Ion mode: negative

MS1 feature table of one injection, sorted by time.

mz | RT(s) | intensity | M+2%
144.924 | 718 | 1.0e1 | -
113.933 | 718 | 5.1e0 | -
339.200 | 718 | 6.1e0 | -
118.905 | 719 | 9.4e0 | -
125.932 | 720 | 1.4e1 | -
163.864 | 720 | 1.1e1 | -
135.903 | 720 | 6.9e0 | -
112.986 | 720 | 1.1e1 | -
218.878 | 720 | 5.1e0 | -
197.811 | 721 | 3.1e1 | -
297.161 | 721 | 9.1e0 | -
146.934 | 722 | 1.1e1 | -
122.899 | 722 | 6.8e0 | -
118.996 | 723 | 6.2e0 | -
309.178 | 723 | 6.1e0 | -
118.902 | 723 | 4.1e0 | -
137.011 | 723 | 2.8e1 | -
485.296 | 723 | 1.6e1 | -
178.983 | 724 | 9.6e0 | -
265.149 | 724 | 1.4e1 | -
145.936 | 724 | 8.1e0 | -
153.871 | 724 | 6.1e0 | -
312.191 | 724 | 6.1e0 | -
113.929 | 724 | 4.2e0 | -
117.930 | 725 | 3.3e1 | -
103.926 | 725 | 9.1e0 | -
155.870 | 725 | 5.1e0 | -
197.853 | 725 | 6.9e0 | -
206.974 | 726 | 1.0e1 | -
182.860 | 726 | 4.1e0 | -
161.872 | 726 | 1.2e1 | -
168.839 | 727 | 1.7e1 | -
178.868 | 727 | 5.1e0 | -
159.873 | 727 | 7.7e0 | -
206.977 | 728 | 1.4e1 | -
325.186 | 729 | 1.4e1 | -
125.935 | 729 | 1.1e1 | -
101.933 | 730 | 1.2e1 | -
207.845 | 730 | 7.1e0 | -
162.982 | 730 | 1.3e1 | -
249.159 | 730 | 5.1e0 | -
164.845 | 731 | 9.1e0 | -
123.907 | 731 | 8.1e0 | -
134.900 | 732 | 2.5e1 | -
127.871 | 732 | 1.6e1 | -
183.018 | 732 | 8.1e0 | -
197.815 | 733 | 2.7e1 | -
160.845 | 733 | 2.5e1 | -
162.988 | 733 | 1.1e1 | -
118.999 | 733 | 4.1e0 | -
272.800 | 733 | 8.1e0 | -
155.872 | 733 | 6.1e0 | -
125.880 | 734 | 2.4e1 | -
168.840 | 734 | 2.1e1 | -
146.941 | 734 | 1.2e1 | -
429.796 | 734 | 4.1e0 | -
405.282 | 735 | 2.1e1 | -
205.857 | 735 | 1.1e1 | -
153.876 | 735 | 8.1e0 | -
186.885 | 735 | 5.1e0 | -
112.988 | 736 | 7.7e0 | -
178.979 | 736 | 6.1e0 | -
178.863 | 736 | 5.9e0 | -
174.833 | 737 | 1.3e1 | -
151.882 | 737 | 6.3e0 | -
162.844 | 737 | 2.2e1 | -
102.951 | 737 | 1.9e1 | -
134.992 | 737 | 8.7e0 | -
159.869 | 738 | 9.1e0 | -
216.864 | 738 | 6.1e0 | -
207.834 | 738 | 9.1e0 | -
112.983 | 739 | 6.1e0 | -
117.930 | 739 | 2.9e1 | -
180.865 | 739 | 6.1e0 | -
125.871 | 740 | 2.0e1 | -
157.870 | 740 | 6.1e0 | -
197.812 | 741 | 2.9e1 | -
160.847 | 741 | 2.8e1 | -
199.856 | 741 | 1.7e1 | -
127.875 | 741 | 1.5e1 | -
118.931 | 741 | 1.2e1 | -
741.480 | 741 | 1.1e1 | -
146.941 | 741 | 1.0e1 | -
189.865 | 741 | 3.0e0 | -
195.817 | 742 | 3.0e1 | -
485.290 | 742 | 2.7e1 | -
405.280 | 742 | 2.6e1 | -
637.168 | 742 | 5.1e0 | -
705.480 | 742 | 3.0e0 | -
178.977 | 743 | 7.8e0 | -
199.802 | 743 | 1.3e1 | -
174.828 | 743 | 1.0e1 | -
153.874 | 743 | 9.5e0 | -
201.862 | 743 | 5.1e0 | -
172.871 | 744 | 9.2e0 | -
309.166 | 744 | 8.1e0 | -
161.871 | 745 | 1.2e1 | -
112.987 | 745 | 9.2e0 | -
178.868 | 745 | 7.1e0 | -
176.830 | 746 | 7.7e0 | -
100.936 | 747 | 2.7e1 | -
168.843 | 747 | 1.2e1 | -
143.872 | 747 | 9.9e0 | -
170.836 | 748 | 3.2e1 | -
162.845 | 748 | 2.0e1 | -
118.997 | 748 | 6.1e0 | -
172.830 | 748 | 2.0e1 | -
206.976 | 748 | 1.2e1 | -
173.874 | 748 | 8.6e0 | -
183.014 | 749 | 1.2e1 | -
127.871 | 749 | 1.8e1 | -
187.984 | 749 | 8.1e0 | -
160.846 | 750 | 2.8e1 | -
144.919 | 750 | 1.1e1 | -
134.989 | 750 | 1.2e1 | -
742.486 | 750 | 4.1e0 | -
117.930 | 751 | 3.1e1 | -
155.871 | 751 | 5.1e0 | -
197.815 | 751 | 2.6e1 | -
174.834 | 751 | 1.4e1 | -
153.873 | 751 | 9.1e0 | -
118.904 | 751 | 8.1e0 | -
189.854 | 751 | 5.2e0 | -
108.902 | 751 | 3.0e0 | -
405.277 | 752 | 2.5e1 | -
485.290 | 752 | 3.6e1 | -
125.877 | 752 | 2.0e1 | -
137.013 | 753 | 2.6e1 | -
125.929 | 753 | 1.9e1 | -
178.983 | 753 | 1.4e1 | -
159.869 | 753 | 9.8e0 | -
120.903 | 753 | 5.1e0 | -
164.838 | 753 | 5.1e0 | -
311.173 | 754 | 3.8e1 | -
172.837 | 754 | 2.9e1 | -
170.839 | 754 | 2.6e1 | -
815.495 | 754 | 7.1e0 | -
157.859 | 755 | 7.0e0 | -
197.807 | 755 | 2.4e1 | -
102.954 | 756 | 1.6e1 | -
187.978 | 756 | 5.1e0 | -
210.828 | 756 | 4.1e0 | -
101.933 | 757 | 1.1e1 | -
112.987 | 758 | 7.5e0 | -
207.836 | 758 | 7.1e0 | -
815.519 | 758 | 1.0e1 | -
118.994 | 758 | 9.5e0 | -
102.945 | 759 | 1.5e1 | -
137.010 | 760 | 2.9e1 | -
161.868 | 760 | 1.6e1 | -
174.834 | 760 | 1.3e1 | -
125.876 | 761 | 2.3e1 | -
339.201 | 761 | 5.1e0 | -
312.175 | 761 | 1.2e1 | -
157.868 | 761 | 5.7e0 | -
134.897 | 762 | 2.9e1 | -
197.813 | 762 | 3.4e1 | -
170.835 | 762 | 2.9e1 | -
114.941 | 763 | 1.2e1 | -
183.014 | 763 | 9.1e0 | -
102.949 | 763 | 1.5e1 | -
816.506 | 763 | 6.1e0 | -
172.832 | 765 | 3.3e1 | -
170.838 | 765 | 3.1e1 | -
174.831 | 765 | 1.1e1 | -
162.841 | 766 | 2.2e1 | -
195.817 | 766 | 2.1e1 | -
102.952 | 766 | 1.8e1 | -
128.929 | 766 | 7.1e0 | -
159.878 | 766 | 6.3e0 | -
143.871 | 766 | 5.1e0 | -
183.016 | 767 | 1.1e1 | -
173.877 | 768 | 8.9e0 | -
178.986 | 768 | 6.1e0 | -
177.850 | 769 | 9.1e0 | -
134.986 | 769 | 8.3e0 | -
206.835 | 769 | 7.1e0 | -
353.207 | 769 | 7.1e0 | -
168.840 | 769 | 2.3e1 | -
162.846 | 769 | 2.0e1 | -
199.853 | 769 | 1.8e1 | -
134.894 | 770 | 3.0e1 | -
183.020 | 770 | 1.1e1 | -
815.497 | 770 | 1.0e1 | -
112.988 | 770 | 1.0e1 | -
118.995 | 770 | 9.1e0 | -
143.868 | 770 | 6.1e0 | -
123.900 | 770 | 5.1e0 | -
187.982 | 770 | 5.1e0 | -
309.177 | 771 | 1.8e1 | -
171.835 | 771 | 3.0e0 | -
163.868 | 772 | 7.1e0 | -
183.855 | 772 | 3.0e0 | -
178.844 | 773 | 6.1e0 | -
125.927 | 773 | 1.4e1 | -
325.184 | 773 | 1.2e1 | -
118.933 | 773 | 1.1e1 | -
405.272 | 774 | 3.5e1 | -
216.854 | 774 | 7.1e0 | -
312.189 | 774 | 6.1e0 | -
127.865 | 775 | 1.1e1 | -
100.933 | 775 | 4.0e1 | -
145.936 | 775 | 9.1e0 | -
113.928 | 775 | 8.1e0 | -
208.830 | 776 | 9.1e0 | -
123.903 | 776 | 6.1e0 | -
168.841 | 776 | 2.4e1 | -
125.878 | 776 | 1.4e1 | -
146.935 | 776 | 9.1e0 | -
272.794 | 776 | 7.9e0 | -
279.176 | 776 | 6.1e0 | -
206.973 | 777 | 1.2e1 | -
112.986 | 777 | 6.1e0 | -
638.152 | 777 | 3.0e0 | -
172.836 | 778 | 3.3e1 | -
159.875 | 778 | 1.2e1 | -
311.171 | 779 | 3.5e1 | -
309.179 | 779 | 2.0e1 | -
125.931 | 779 | 1.5e1 | -
187.980 | 779 | 5.1e0 | -
117.932 | 780 | 3.0e1 | -
162.841 | 780 | 1.4e1 | -
151.887 | 780 | 4.1e0 | -
486.290 | 781 | 2.1e1 | -
127.870 | 781 | 1.1e1 | -
216.863 | 781 | 1.0e1 | -
123.908 | 781 | 5.1e0 | -
167.866 | 781 | 4.1e0 | -
172.835 | 782 | 3.6e1 | -
637.146 | 782 | 6.1e0 | -
368.976 | 783 | 6.1e0 | -
125.929 | 783 | 1.8e1 | -
197.862 | 784 | 7.0e0 | -
216.851 | 784 | 1.1e1 | -
118.991 | 784 | 8.1e0 | -
102.946 | 785 | 1.6e1 | -
113.930 | 785 | 9.2e0 | -
518.975 | 785 | 6.1e0 | -
138.872 | 785 | 6.1e0 | -
169.873 | 785 | 5.1e0 | -
146.935 | 786 | 1.2e1 | -
136.893 | 786 | 1.2e1 | -
162.986 | 786 | 7.8e0 | -
135.900 | 786 | 6.8e0 | -
199.858 | 786 | 1.8e1 | -
127.876 | 787 | 1.0e1 | -
100.936 | 787 | 3.8e1 | -
114.936 | 788 | 1.3e1 | -
143.864 | 788 | 3.0e0 | -
405.270 | 788 | 3.5e1 | -
162.847 | 788 | 1.2e1 | -
206.830 | 788 | 6.1e0 | -
127.927 | 789 | 4.7e0 | -
183.018 | 789 | 1.0e1 | -
339.208 | 789 | 7.1e0 | -
249.150 | 789 | 7.1e0 | -
195.815 | 790 | 1.3e1 | -
114.941 | 790 | 1.5e1 | -
134.995 | 791 | 5.1e0 | -
145.940 | 791 | 5.1e0 | -
199.801 | 792 | 1.3e1 | -
831.546 | 792 | 4.1e0 | -
168.839 | 793 | 2.5e1 | -
486.296 | 793 | 2.1e1 | -
164.847 | 793 | 4.1e0 | -
102.943 | 793 | 1.9e1 | -
160.848 | 794 | 1.4e1 | -
144.923 | 795 | 9.8e0 | -
189.864 | 795 | 7.1e0 | -
206.977 | 796 | 8.1e0 | -
159.874 | 797 | 1.4e1 | -
172.835 | 798 | 3.4e1 | -
112.988 | 799 | 1.0e1 | -
118.991 | 799 | 9.1e0 | -
168.842 | 799 | 2.3e1 | -
114.936 | 799 | 2.0e1 | -
144.925 | 799 | 1.4e1 | -
208.825 | 799 | 9.1e0 | -
479.308 | 799 | 4.1e0 | -
129.936 | 800 | 7.6e0 | -
405.277 | 801 | 2.9e1 | -
200.853 | 801 | 1.1e1 | -
816.515 | 801 | 8.1e0 | -
199.857 | 802 | 2.7e1 | -
197.818 | 802 | 2.5e1 | -
145.924 | 802 | 5.1e0 | -
407.262 | 802 | 4.1e0 | -
144.931 | 802 | 1.4e1 | -
159.874 | 803 | 1.1e1 | -
162.986 | 803 | 8.1e0 | -
169.870 | 803 | 6.1e0 | -
205.844 | 803 | 6.1e0 | -
486.287 | 803 | 3.1e1 | -
168.842 | 803 | 2.3e1 | -
163.872 | 803 | 1.2e1 | -
123.904 | 803 | 7.1e0 | -
173.874 | 803 | 6.1e0 | -
741.479 | 804 | 1.3e1 | -
309.191 | 804 | 1.1e1 | -
324.749 | 804 | 3.7e0 | -
141.873 | 805 | 4.3e0 | -
202.861 | 805 | 4.1e0 | -
200.858 | 806 | 1.5e1 | -
199.861 | 807 | 2.2e1 | -
112.984 | 807 | 1.2e1 | -
118.994 | 807 | 6.1e0 | -
405.271 | 807 | 3.8e1 | -
170.837 | 807 | 3.5e1 | -
325.188 | 807 | 1.5e1 | -
368.983 | 808 | 5.1e0 | -
137.012 | 809 | 2.9e1 | -
815.508 | 809 | 1.5e1 | -
159.869 | 809 | 8.9e0 | -
178.867 | 809 | 8.7e0 | -
164.839 | 809 | 4.1e0 | -
144.923 | 810 | 1.6e1 | -
160.847 | 810 | 1.3e1 | -
344.864 | 810 | 5.1e0 | -
117.929 | 810 | 3.4e1 | -
113.932 | 810 | 8.0e0 | -
163.866 | 810 | 6.7e0 | -
353.220 | 811 | 1.0e1 | -
112.987 | 811 | 1.0e1 | -
127.872 | 812 | 9.1e0 | -
486.290 | 812 | 1.9e1 | -
741.465 | 812 | 1.2e1 | -
113.926 | 813 | 9.1e0 | -
172.837 | 814 | 3.1e1 | -
325.197 | 814 | 1.7e1 | -
199.854 | 815 | 2.5e1 | -
741.483 | 815 | 1.2e1 | -
815.492 | 815 | 1.1e1 | -
112.987 | 816 | 1.3e1 | -
182.871 | 816 | 5.1e0 | -
118.932 | 817 | 1.5e1 | -
174.869 | 817 | 1.3e1 | -
102.954 | 817 | 9.7e0 | -
145.926 | 817 | 5.1e0 | -
183.861 | 817 | 5.1e0 | -
429.806 | 817 | 4.7e0 | -
168.839 | 817 | 2.3e1 | -
144.925 | 817 | 1.8e1 | -
216.855 | 817 | 1.3e1 | -
405.276 | 818 | 3.1e1 | -
101.933 | 818 | 1.4e1 | -
162.987 | 818 | 6.5e0 | -
475.809 | 819 | 4.1e0 | -
206.836 | 819 | 4.1e0 | -
163.865 | 820 | 6.9e0 | -
308.753 | 820 | 5.1e0 | -
401.806 | 820 | 5.1e0 | -
325.193 | 821 | 1.9e1 | -
113.931 | 821 | 1.2e1 | -
405.270 | 822 | 3.4e1 | -
136.891 | 822 | 2.8e1 | -
742.492 | 822 | 7.1e0 | -
118.932 | 823 | 1.5e1 | -
117.929 | 823 | 2.8e1 | -
293.184 | 823 | 1.3e1 | -
339.201 | 823 | 1.0e1 | -
169.891 | 823 | 8.1e0 | -
206.978 | 824 | 6.1e0 | -
205.860 | 824 | 5.1e0 | -
161.870 | 824 | 1.1e1 | -
128.927 | 824 | 5.1e0 | -
170.837 | 825 | 3.6e1 | -
135.893 | 825 | 8.1e0 | -
132.925 | 825 | 4.5e0 | -
172.839 | 826 | 3.7e1 | -
114.935 | 826 | 1.6e1 | -
197.813 | 826 | 8.1e0 | -
341.720 | 826 | 7.1e0 | -
683.507 | 826 | 6.3e0 | -
118.904 | 826 | 6.1e0 | -
174.831 | 826 | 1.4e1 | -
200.859 | 827 | 1.5e1 | -
113.929 | 827 | 1.2e1 | -
168.843 | 828 | 2.9e1 | -
144.928 | 828 | 1.6e1 | -
353.202 | 828 | 1.4e1 | -
195.814 | 828 | 1.4e1 | -
713.208 | 828 | 9.1e0 | -
174.874 | 829 | 1.3e1 | -
705.462 | 829 | 1.0e1 | -
160.841 | 829 | 1.0e1 | -
326.194 | 830 | 4.1e0 | -
199.858 | 830 | 2.8e1 | -
125.931 | 831 | 1.9e1 | -
208.820 | 831 | 9.5e0 | -
309.773 | 831 | 4.1e0 | -
232.824 | 831 | 4.1e0 | -
405.278 | 832 | 3.5e1 | -
104.931 | 832 | 3.0e0 | -
117.925 | 832 | 3.2e1 | -
129.933 | 832 | 4.1e0 | -
405.274 | 833 | 3.8e1 | -
117.929 | 833 | 2.9e1 | -
137.013 | 833 | 2.2e1 | -
101.931 | 834 | 9.6e0 | -
125.902 | 834 | 8.1e0 | -
